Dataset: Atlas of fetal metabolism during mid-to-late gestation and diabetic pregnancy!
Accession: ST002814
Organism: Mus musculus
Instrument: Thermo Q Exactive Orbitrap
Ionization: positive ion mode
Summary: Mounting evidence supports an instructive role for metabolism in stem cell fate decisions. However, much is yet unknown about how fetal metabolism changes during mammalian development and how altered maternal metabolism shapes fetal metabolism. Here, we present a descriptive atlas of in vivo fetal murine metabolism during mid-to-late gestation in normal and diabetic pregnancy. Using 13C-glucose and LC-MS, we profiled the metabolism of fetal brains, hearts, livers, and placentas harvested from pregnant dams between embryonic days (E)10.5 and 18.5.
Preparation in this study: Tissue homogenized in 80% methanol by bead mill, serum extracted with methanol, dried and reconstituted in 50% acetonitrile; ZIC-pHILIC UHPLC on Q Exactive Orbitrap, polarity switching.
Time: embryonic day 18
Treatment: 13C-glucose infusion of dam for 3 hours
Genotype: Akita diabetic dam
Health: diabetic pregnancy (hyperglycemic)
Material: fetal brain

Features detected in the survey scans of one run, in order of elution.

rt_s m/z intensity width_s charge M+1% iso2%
482 104.107 5.6e4 18 - - -
482 103.059 5.5e4 24 - - -
482 249.108 4.4e4 33 - - -
482 310.056 4.2e4 24 - - -
485 582.210 2.3e5 18 - - -
485 104.060 2.1e5 30 - - -
485 136.051 1.9e5 12 - - -
485 384.114 9.2e4 19 - - -
485 493.122 8.8e4 18 - - -
485 353.108 7.4e4 15 - - -
488 168.044 2.3e5 21 - - -
488 301.127 2.1e5 18 - - -
488 176.080 2.0e5 22 - - -
488 246.079 1.9e5 25 - - -
488 279.118 1.8e5 22 - - -
488 184.112 1.7e5 24 - - -
488 336.140 1.2e5 18 - - -
488 359.121 1.2e5 19 - - -
488 274.068 9.5e4 15 - - -
488 230.140 7.1e4 205 - - -
488 250.093 6.1e4 22 - - -
488 513.138 5.9e4 21 - - -
491 116.034 1.9e5 19 - - -
491 88.040 1.6e5 19 - - -
491 177.100 7.7e4 16 - - -
491 134.003 7.1e4 16 - - -
491 144.065 6.8e4 38 - - -
491 177.052 6.5e4 16 - - -
491 113.071 6.2e4 25 - - -
491 251.087 4.7e4 16 - - -
491 156.097 3.6e4 13 - - -
494 137.055 1.4e5 19 - - -
494 221.113 1.3e5 22 - - -
494 176.047 1.2e5 19 - - -
494 672.180 1.1e5 13 - - -
494 176.077 1.1e5 13 - - -
494 212.175 9.0e4 13 - - -
494 428.178 7.9e4 16 - - -
494 329.148 6.6e4 16 - - -
494 298.096 5.7e4 49 - - -
494 187.081 5.5e4 12 - - -
494 485.128 4.8e4 19 - - -
494 306.093 4.3e4 25 - - -
494 387.190 3.9e4 12 - - -
498 302.063 1.8e5 22 - - -
498 212.061 1.4e5 45 - - -
498 263.049 1.0e5 28 - - -
498 212.105 7.6e4 16 - - -
498 400.243 7.5e4 214 - - -
498 238.092 6.1e4 25 - - -
498 284.052 5.6e4 19 - - -
498 214.011 5.4e4 19 - - -
498 275.052 5.1e4 22 - - -
498 488.822 4.0e4 16 - - -
498 156.056 3.7e4 16 - - -
498 125.071 3.0e4 241 - - -
498 115.070 2.2e4 41 - - -
501 112.051 2.1e5 19 - - -
501 282.118 1.7e5 22 - - -
501 356.086 1.3e5 22 - - -
501 190.047 1.3e5 19 - - -
501 212.129 1.3e5 34 - - -
501 360.149 1.1e5 40 - - -
501 212.015 1.1e5 16 - - -
501 195.003 9.6e4 16 - - -
501 88.113 8.9e4 22 - - -
501 306.058 8.7e4 16 - - -
501 500.105 8.5e4 12 - - -
501 264.039 8.4e4 16 - - -
501 661.127 7.3e4 9 - - -
501 360.060 6.8e4 19 - - -
501 134.081 6.1e4 28 - - -
501 560.077 5.0e4 16 - - -
501 270.100 5.0e4 22 - - -
501 593.087 4.2e4 16 - - -
501 237.196 3.4e4 159 - - -
501 193.058 3.3e4 13 - - -
501 476.162 3.0e4 19 - - -
501 308.065 3.0e4 19 - - -
501 262.163 2.2e4 16 - - -
501 122.277 2.2e4 12 - - -
504 212.084 1.1e5 12 - - -
504 431.072 9.6e4 19 - - -
504 489.397 5.2e4 16 - - -
504 187.019 4.7e4 19 - - -
504 515.110 3.2e4 16 - - -
504 741.124 2.8e4 12 - - -
504 365.105 2.6e4 22 - - -
504 249.063 2.6e4 12 - - -
504 549.080 2.5e4 12 - - -
507 212.177 1.5e5 16 - - -
507 310.112 1.4e5 22 - - -
507 172.072 1.0e5 22 - - -
507 916.142 8.1e4 12 - - -
507 561.196 7.0e4 25 - - -
507 340.027 6.9e4 22 - - -
507 257.152 4.0e4 12 - - -
507 600.049 3.9e4 12 - - -
507 186.160 3.7e4 19 - - -
507 164.055 3.6e4 22 - - -
507 280.102 2.4e4 13 - - -
507 129.066 2.1e4 38 - - -
507 567.217 2.1e4 22 - - -
507 292.102 2.0e4 19 - - -
507 343.123 1.9e4 16 - - -
510 276.118 1.7e5 22 1 21 18
510 109.076 1.7e5 13 - - -
510 611.100 1.1e5 19 1 41 -
510 149.083 1.1e5 38 - - -
510 342.069 1.0e5 19 - - -
510 205.082 8.4e4 22 - - -
510 470.143 5.4e4 41 - - -
510 519.178 5.1e4 53 - - -
510 210.061 4.0e4 19 - - -
510 279.686 3.8e4 25 2 33 -
510 158.081 3.6e4 182 - - -
510 347.024 3.3e4 13 - - -
510 332.156 3.3e4 13 - - -
510 422.035 3.1e4 19 - - -
510 288.118 2.8e4 22 - - -
510 508.108 2.7e4 12 - - -
510 283.282 2.6e4 122 - - -
510 168.065 2.2e4 16 - - -
510 322.037 1.8e4 13 - - -
513 450.018 2.1e5 16 - - -
513 855.065 2.0e5 16 1 27 -
513 615.153 1.6e5 16 1 27 -
513 491.032 1.0e5 22 1 28 -
513 180.087 9.6e4 22 - - -
513 630.071 8.7e4 16 - - -
513 639.123 8.0e4 19 1 26 -
513 215.094 6.9e4 165 - - -
513 506.013 6.7e4 16 1 30 -
513 260.053 5.5e4 19 - - -
513 138.055 4.9e4 16 - - -
513 241.031 4.3e4 22 - - -
513 383.217 4.0e4 179 - - -
513 442.185 3.0e4 19 - - -
513 307.949 2.7e4 28 - - -
513 468.016 2.6e4 16 - - -
513 318.129 2.5e4 22 - - -
513 614.107 2.4e4 13 - - -
513 180.044 2.2e4 25 - - -
513 311.090 1.9e4 38 - - -
513 191.110 1.7e4 156 - - -
513 280.263 1.7e4 149 - - -
513 189.113 1.7e4 16 - - -
513 401.247 1.7e4 299 - - -
517 212.012 2.0e5 28 1 9 12
517 146.027 1.3e5 22 - - -
517 255.064 7.8e4 19 - - -
517 175.082 7.6e4 19 - - -
517 110.080 3.9e4 25 - - -
517 313.175 3.8e4 207 - - -
517 323.180 3.3e4 16 - - -
517 466.061 2.8e4 13 - - -
517 257.042 2.6e4 13 - - -
517 148.034 2.3e4 19 - - -
517 156.070 2.3e4 25 - - -
517 197.038 2.2e4 13 - - -
517 171.005 2.0e4 13 - - -
517 284.197 1.6e4 13 - - -
517 279.101 1.5e4 53 - - -
517 227.211 1.0e4 16 - - -
520 212.174 1.5e5 19 - - -
520 749.107 1.4e5 16 1 25 -
520 262.103 9.9e4 38 1 27 -
520 890.125 7.3e4 13 - - -
520 353.061 7.1e4 13 - - -
520 591.038 4.7e4 13 - - -
520 212.065 3.8e4 22 - - -
520 164.092 3.0e4 474 - - -
520 422.224 2.6e4 28 - - -
520 347.167 2.2e4 16 - - -
520 342.202 1.7e4 28 - - -
520 184.111 1.6e4 19 - - -
523 710.073 1.9e5 16 1 23 -
523 851.092 1.1e5 13 - - -
523 469.105 1.1e5 19 1 20 15
523 156.128 5.0e4 34 - - -
523 257.151 3.3e4 47 - - -
523 327.008 3.0e4 47 - - -
523 277.139 2.4e4 22 - - -
523 284.079 2.2e4 28 - - -
523 220.999 1.7e4 16 - - -
523 191.139 1.3e4 19 - - -
526 142.070 2.1e5 13 - - -
526 305.027 1.8e5 25 - - -
526 220.003 1.5e5 28 - - -
526 241.048 1.2e5 19 - - -
526 142.031 1.1e5 25 1 18 -
526 142.020 1.1e5 16 - - -
526 310.168 7.3e4 25 - - -
526 157.074 4.8e4 57 - - -
526 728.083 4.0e4 12 - - -
526 142.018 3.6e4 31 - - -
526 382.133 3.2e4 28 - - -
526 992.111 2.8e4 13 - - -
526 312.131 2.5e4 19 - - -
526 205.022 2.3e4 13 - - -
